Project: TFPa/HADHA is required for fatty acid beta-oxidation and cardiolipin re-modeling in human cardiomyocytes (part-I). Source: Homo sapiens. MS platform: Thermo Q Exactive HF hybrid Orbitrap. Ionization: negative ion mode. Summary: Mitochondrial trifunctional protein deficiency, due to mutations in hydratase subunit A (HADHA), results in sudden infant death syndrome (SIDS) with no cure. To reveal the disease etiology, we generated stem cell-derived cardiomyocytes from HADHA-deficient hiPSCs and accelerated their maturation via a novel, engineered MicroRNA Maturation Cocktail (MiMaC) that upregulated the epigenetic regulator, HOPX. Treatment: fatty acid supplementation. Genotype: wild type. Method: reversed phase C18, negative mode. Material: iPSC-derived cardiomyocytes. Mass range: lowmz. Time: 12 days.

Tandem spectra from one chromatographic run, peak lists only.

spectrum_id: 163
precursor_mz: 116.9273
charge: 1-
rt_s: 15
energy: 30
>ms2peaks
{116.9268, 100},
{99.9246, 23},
{90.0082, 2}
$$$$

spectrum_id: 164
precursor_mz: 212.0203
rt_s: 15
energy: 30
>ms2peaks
{156.0114, 21},
{148.1122, 100},
{146.0965, 51},
{141.0005, 32},
{136.0426, 24},
{134.0272, 6},
{92.0493, 31}
$$$$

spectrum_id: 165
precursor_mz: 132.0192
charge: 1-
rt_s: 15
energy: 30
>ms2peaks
{132.0188, 41},
{91.0291, 90},
{77.0132, 100}
$$$$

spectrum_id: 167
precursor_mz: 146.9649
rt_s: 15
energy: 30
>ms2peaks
{91.7475, 100},
{77.5736, 95}
$$$$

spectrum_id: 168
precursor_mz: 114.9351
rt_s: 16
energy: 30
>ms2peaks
{114.9350, 100},
{97.9302, 2}
$$$$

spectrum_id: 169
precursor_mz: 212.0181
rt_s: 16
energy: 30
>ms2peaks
{156.0116, 20},
{148.1122, 100},
{146.0964, 47},
{141.0005, 34},
{136.0426, 23},
{134.0269, 6},
{92.0494, 29}
$$$$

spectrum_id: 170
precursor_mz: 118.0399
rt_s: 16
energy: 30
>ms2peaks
{118.0398, 100},
{100.9247, 40},
{91.0292, 76},
{70.0591, 10}
$$$$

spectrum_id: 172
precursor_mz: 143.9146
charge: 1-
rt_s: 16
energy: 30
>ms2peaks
{143.9142, 10},
{99.9246, 100}
$$$$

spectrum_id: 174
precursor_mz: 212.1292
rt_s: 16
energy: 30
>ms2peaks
{156.0115, 23},
{148.1122, 100},
{146.0965, 46},
{141.0005, 30},
{136.0426, 24},
{134.0269, 5},
{92.0494, 29}
$$$$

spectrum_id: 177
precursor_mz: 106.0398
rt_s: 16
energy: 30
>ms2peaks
{106.0398, 100},
{90.0083, 3},
{76.1035, 3}
$$$$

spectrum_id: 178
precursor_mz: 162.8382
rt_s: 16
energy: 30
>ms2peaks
{162.8383, 100},
{125.8985, 1}
$$$$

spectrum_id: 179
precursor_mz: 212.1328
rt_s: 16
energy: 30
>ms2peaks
{156.0116, 20},
{148.1122, 100},
{146.0966, 46},
{141.0005, 35},
{136.0428, 23},
{134.0275, 6},
{92.0494, 29}
$$$$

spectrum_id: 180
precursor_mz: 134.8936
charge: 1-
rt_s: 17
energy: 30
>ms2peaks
{134.8937, 100},
{102.1197, 2},
{89.0052, 2}
$$$$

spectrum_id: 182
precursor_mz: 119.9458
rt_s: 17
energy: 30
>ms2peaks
{99.9247, 100}
$$$$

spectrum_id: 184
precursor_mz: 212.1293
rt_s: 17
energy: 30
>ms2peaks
{156.0115, 20},
{148.1122, 100},
{146.0966, 46},
{141.0004, 30},
{136.0427, 19},
{92.0493, 30}
$$$$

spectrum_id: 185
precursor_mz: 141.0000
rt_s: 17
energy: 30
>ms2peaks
{102.8179, 100}
$$$$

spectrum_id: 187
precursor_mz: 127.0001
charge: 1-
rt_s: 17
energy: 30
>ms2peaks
{102.7287, 98},
{101.9560, 100},
{87.4350, 91},
{84.2976, 98}
$$$$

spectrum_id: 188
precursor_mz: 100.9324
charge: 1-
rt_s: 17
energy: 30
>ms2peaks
{100.9324, 100},
{79.0113, 4}
$$$$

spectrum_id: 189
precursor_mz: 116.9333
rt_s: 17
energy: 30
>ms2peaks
{99.9246, 100},
{90.0082, 9}
$$$$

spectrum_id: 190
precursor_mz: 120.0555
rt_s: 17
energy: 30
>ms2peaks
{120.0556, 100},
{120.0196, 10},
{119.9236, 10}
$$$$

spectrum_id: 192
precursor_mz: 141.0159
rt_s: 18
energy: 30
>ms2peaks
{141.0191, 100},
{129.0877, 21},
{114.0080, 23}
$$$$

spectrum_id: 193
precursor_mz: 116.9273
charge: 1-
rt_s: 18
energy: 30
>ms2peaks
{116.9269, 100},
{99.9246, 25},
{90.0083, 2}
$$$$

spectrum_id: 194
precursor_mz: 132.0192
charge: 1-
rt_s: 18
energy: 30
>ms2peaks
{91.0290, 56},
{88.9625, 28},
{77.0131, 100}
$$$$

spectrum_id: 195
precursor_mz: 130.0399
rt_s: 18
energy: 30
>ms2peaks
{130.0399, 100},
{124.2159, 12},
{89.0678, 12},
{89.0135, 21}
$$$$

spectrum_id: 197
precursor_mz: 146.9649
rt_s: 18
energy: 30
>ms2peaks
{111.5816, 70},
{111.2182, 70},
{101.8211, 83},
{97.3501, 100},
{83.3347, 84},
{78.3477, 81},
{77.9817, 81},
{75.9743, 74}
$$$$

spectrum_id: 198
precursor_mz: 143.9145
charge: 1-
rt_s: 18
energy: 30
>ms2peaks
{143.9144, 12},
{99.9246, 100}
$$$$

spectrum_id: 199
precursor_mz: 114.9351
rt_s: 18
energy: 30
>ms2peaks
{114.9350, 100},
{105.0540, 1},
{97.9302, 2}
$$$$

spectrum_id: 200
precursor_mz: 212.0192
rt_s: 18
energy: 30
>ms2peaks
{212.0155, 6},
{156.0114, 19},
{148.1122, 100},
{146.0966, 48},
{141.0005, 29},
{136.0426, 23},
{92.0494, 29}
$$$$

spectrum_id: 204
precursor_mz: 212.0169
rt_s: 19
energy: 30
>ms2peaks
{156.0116, 19},
{148.1121, 100},
{146.0966, 44},
{141.0004, 29},
{136.0427, 21},
{92.0493, 27}
$$$$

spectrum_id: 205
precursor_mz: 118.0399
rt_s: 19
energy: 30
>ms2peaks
{118.0398, 100},
{100.9247, 65},
{100.9175, 11},
{91.0291, 59}
$$$$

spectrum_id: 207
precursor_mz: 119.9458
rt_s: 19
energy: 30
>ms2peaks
{99.9245, 100},
{95.9528, 57},
{79.0290, 63}
$$$$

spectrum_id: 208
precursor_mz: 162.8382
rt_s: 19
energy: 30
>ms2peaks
{162.8382, 100},
{72.9537, 1}
$$$$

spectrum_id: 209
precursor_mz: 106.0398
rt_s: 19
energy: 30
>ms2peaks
{106.0399, 100},
{86.1021, 2}
$$$$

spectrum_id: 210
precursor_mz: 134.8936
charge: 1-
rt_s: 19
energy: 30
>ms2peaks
{134.8936, 100},
{73.0310, 1}
$$$$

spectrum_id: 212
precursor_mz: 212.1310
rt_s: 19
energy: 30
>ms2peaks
{156.0114, 19},
{148.1122, 100},
{146.0965, 44},
{141.0004, 31},
{136.0428, 24},
{92.0493, 27}
$$$$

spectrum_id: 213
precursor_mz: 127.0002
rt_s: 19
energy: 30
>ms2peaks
{126.9038, 100}
$$$$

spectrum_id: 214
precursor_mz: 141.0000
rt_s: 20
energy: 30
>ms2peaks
{103.3732, 100},
{99.4030, 89},
{97.3878, 88},
{82.8092, 90}
$$$$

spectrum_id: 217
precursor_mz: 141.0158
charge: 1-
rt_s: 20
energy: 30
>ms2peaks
{141.0191, 100},
{87.3454, 39},
{74.4677, 36},
{72.2195, 47}
$$$$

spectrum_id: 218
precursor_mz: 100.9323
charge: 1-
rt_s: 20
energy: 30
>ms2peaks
{100.9323, 100},
{85.9390, 5}
$$$$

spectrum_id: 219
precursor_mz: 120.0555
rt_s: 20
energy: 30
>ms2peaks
{120.0556, 100},
{115.7273, 5},
{115.6236, 5},
{104.8011, 6}
$$$$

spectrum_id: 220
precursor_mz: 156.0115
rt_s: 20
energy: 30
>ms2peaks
{156.0115, 100},
{129.0446, 2},
{92.0493, 35},
{79.9797, 2},
{78.9723, 2}
$$$$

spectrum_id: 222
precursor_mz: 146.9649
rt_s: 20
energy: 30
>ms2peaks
{129.4937, 100}
$$$$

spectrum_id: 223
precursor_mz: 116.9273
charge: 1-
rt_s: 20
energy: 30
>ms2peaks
{116.9270, 100},
{99.9246, 24},
{90.0081, 2}
$$$$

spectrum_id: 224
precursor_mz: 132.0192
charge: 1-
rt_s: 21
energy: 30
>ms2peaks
{91.0288, 47},
{82.0597, 19},
{77.0131, 100}
$$$$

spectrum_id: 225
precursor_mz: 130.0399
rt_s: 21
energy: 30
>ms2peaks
{130.0399, 100},
{94.0913, 12},
{89.0131, 24},
{88.4624, 13}
$$$$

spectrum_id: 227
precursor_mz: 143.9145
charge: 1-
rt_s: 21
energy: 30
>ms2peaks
{143.9147, 11},
{99.9246, 100}
$$$$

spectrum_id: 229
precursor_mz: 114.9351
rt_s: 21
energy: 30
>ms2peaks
{114.9350, 100},
{97.9302, 2},
{90.8328, 1},
{84.3791, 1}
$$$$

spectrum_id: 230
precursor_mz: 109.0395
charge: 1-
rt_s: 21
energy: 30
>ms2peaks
{109.0396, 100},
{104.7024, 12},
{104.3075, 12},
{91.8118, 11},
{89.7027, 12},
{82.0288, 21}
$$$$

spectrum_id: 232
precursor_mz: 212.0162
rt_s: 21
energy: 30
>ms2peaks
{156.0115, 20},
{148.1122, 100},
{146.0966, 50},
{141.0006, 32},
{136.0427, 20},
{134.0271, 6},
{92.0493, 32}
$$$$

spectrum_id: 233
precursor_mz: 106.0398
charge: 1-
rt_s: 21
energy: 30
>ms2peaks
{106.0399, 100},
{100.0950, 3},
{92.5552, 3}
$$$$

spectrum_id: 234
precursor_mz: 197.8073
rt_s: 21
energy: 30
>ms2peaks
{197.8074, 100},
{162.8382, 92},
{160.8412, 36}
$$$$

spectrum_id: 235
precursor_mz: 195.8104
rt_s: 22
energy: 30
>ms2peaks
{195.8104, 80},
{160.8412, 100}
$$$$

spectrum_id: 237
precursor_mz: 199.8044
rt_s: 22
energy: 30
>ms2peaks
{199.8045, 100},
{164.8353, 61},
{162.8382, 71}
$$$$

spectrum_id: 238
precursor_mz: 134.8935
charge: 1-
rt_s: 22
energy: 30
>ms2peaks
{134.8936, 100},
{99.9247, 2}
$$$$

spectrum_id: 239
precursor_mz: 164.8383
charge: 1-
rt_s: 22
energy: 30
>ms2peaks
{164.8370, 100},
{121.0283, 1}
$$$$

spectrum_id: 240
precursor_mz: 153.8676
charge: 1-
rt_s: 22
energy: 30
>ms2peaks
{153.8982, 1},
{153.8677, 100},
{153.8282, 1}
$$$$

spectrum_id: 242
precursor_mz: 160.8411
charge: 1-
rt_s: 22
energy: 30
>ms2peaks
{160.8412, 100},
{116.9273, 1}
$$$$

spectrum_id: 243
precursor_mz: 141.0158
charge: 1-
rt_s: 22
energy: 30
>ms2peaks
{124.1240, 61},
{96.9591, 100}
$$$$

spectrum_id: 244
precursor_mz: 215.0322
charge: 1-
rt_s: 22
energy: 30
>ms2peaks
{215.0330, 100},
{182.8603, 15},
{149.1164, 13},
{125.1364, 6},
{89.0235, 9}
$$$$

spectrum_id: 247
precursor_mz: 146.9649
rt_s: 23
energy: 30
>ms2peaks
{146.9077, 68},
{146.8660, 100}
$$$$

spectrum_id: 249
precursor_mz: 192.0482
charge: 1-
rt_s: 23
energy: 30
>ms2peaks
{192.0482, 5},
{74.0057, 100},
{71.9901, 9}
$$$$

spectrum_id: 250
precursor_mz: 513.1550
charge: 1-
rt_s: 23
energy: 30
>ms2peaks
{289.1017, 6},
{192.0482, 100},
{171.0588, 6},
{74.0057, 39}
$$$$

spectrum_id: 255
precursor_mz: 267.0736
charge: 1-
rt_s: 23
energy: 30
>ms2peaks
{267.0736, 80},
{135.0301, 100}
$$$$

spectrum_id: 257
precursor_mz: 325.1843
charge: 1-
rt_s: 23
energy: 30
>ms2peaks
{325.1843, 100},
{267.0736, 3},
{184.0194, 1},
{183.0114, 3},
{135.0300, 1}
$$$$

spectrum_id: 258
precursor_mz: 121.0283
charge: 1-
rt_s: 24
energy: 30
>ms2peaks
{121.0285, 100},
{94.0285, 6},
{83.1188, 4}
$$$$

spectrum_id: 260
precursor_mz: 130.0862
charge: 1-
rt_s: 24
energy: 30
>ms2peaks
{130.0862, 100},
{128.0345, 8},
{126.8404, 1},
{89.0130, 3},
{84.0444, 1}
$$$$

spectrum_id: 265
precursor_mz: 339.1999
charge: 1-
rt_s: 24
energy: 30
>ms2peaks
{339.1999, 100},
{219.0683, 1},
{183.0112, 3}
$$$$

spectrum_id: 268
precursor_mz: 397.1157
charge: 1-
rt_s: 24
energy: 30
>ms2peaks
{397.1154, 100},
{308.2109, 2},
{307.0858, 14},
{304.2396, 3},
{277.0741, 29},
{217.0528, 3},
{214.9052, 14},
{205.0520, 9},
{187.0424, 4},
{157.0311, 4},
{145.0302, 3},
{130.0865, 16},
{113.0232, 5},
{85.0088, 3}
$$$$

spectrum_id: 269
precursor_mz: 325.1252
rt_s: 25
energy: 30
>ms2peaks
{145.0607, 100},
{127.0500, 8}
$$$$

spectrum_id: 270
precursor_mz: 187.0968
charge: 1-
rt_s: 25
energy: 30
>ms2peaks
{187.0970, 65},
{125.0961, 100},
{97.0647, 5}
$$$$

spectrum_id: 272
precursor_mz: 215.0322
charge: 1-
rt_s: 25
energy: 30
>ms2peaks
{205.9211, 66},
{197.1180, 100},
{111.0208, 63},
{99.9670, 59},
{84.9525, 59}
$$$$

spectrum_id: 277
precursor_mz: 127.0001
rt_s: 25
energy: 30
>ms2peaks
{93.8455, 100},
{87.6050, 99},
{83.7960, 93}
$$$$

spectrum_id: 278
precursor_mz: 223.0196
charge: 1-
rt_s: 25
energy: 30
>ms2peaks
{141.0159, 100}
$$$$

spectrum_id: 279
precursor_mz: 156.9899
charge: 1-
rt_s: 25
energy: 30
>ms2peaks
{139.0747, 6},
{114.9336, 6},
{113.0959, 10},
{98.9380, 7},
{89.0231, 100},
{75.0074, 7}
$$$$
